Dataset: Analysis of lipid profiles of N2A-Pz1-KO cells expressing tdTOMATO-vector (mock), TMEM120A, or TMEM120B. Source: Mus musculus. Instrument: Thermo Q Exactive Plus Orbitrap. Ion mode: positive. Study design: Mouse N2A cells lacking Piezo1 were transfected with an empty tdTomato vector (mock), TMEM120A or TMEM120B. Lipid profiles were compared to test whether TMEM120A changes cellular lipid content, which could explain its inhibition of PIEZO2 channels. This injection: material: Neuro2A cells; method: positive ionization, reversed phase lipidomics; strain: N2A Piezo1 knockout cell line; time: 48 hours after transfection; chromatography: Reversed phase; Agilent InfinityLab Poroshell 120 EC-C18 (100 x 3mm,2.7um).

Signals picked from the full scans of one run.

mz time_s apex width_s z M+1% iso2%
638.3289 506 1.3e6 16 1 39 11
417.3395 506 2.6e5 10 - - -
643.2842 507 7.6e5 13 1 34 -
326.3775 507 6.3e5 12 1 37 -
225.1480 507 3.2e5 12 - - -
630.1912 507 2.7e5 8 - - -
265.2561 507 2.6e5 17 - - -
451.3346 507 2.3e5 17 - - -
219.2103 507 2.3e5 15 - - -
630.4256 507 2.3e5 11 - - -
665.2658 507 2.3e5 8 - - -
576.4096 507 2.2e5 17 - - -
444.3077 507 2.1e5 8 - - -
288.2163 507 2.0e5 21 - - -
249.1844 508 1.2e6 9 - - -
269.2080 508 1.1e6 30 1 21 -
267.1714 508 8.4e5 17 - - -
314.3410 508 6.6e5 12 1 16 -
368.2916 508 4.7e5 13 - - -
472.3390 508 3.6e5 13 - - -
579.2919 508 3.5e5 16 1 33 -
222.1824 508 2.7e5 11 - - -
400.2469 508 2.0e5 12 - - -
759.3910 508 1.9e5 12 - - -
497.1438 508 1.9e5 12 - - -
527.2803 508 1.8e5 23 - - -
313.1427 509 1.6e6 12 1 17 -
366.2631 509 1.5e6 20 - - -
738.4621 509 1.4e6 10 1 39 9
546.2818 509 1.0e6 15 1 29 -
287.1483 509 9.8e5 14 1 20 -
380.2787 509 9.7e5 21 - - -
398.3257 509 8.2e5 16 1 31 -
371.3260 509 5.8e5 11 - - -
465.2064 509 5.6e5 18 - - -
597.3025 509 5.2e5 16 - - -
379.2460 509 5.2e5 14 - - -
282.2785 509 4.4e5 12 - - -
492.3076 509 3.8e5 20 - - -
354.2762 509 3.5e5 17 - - -
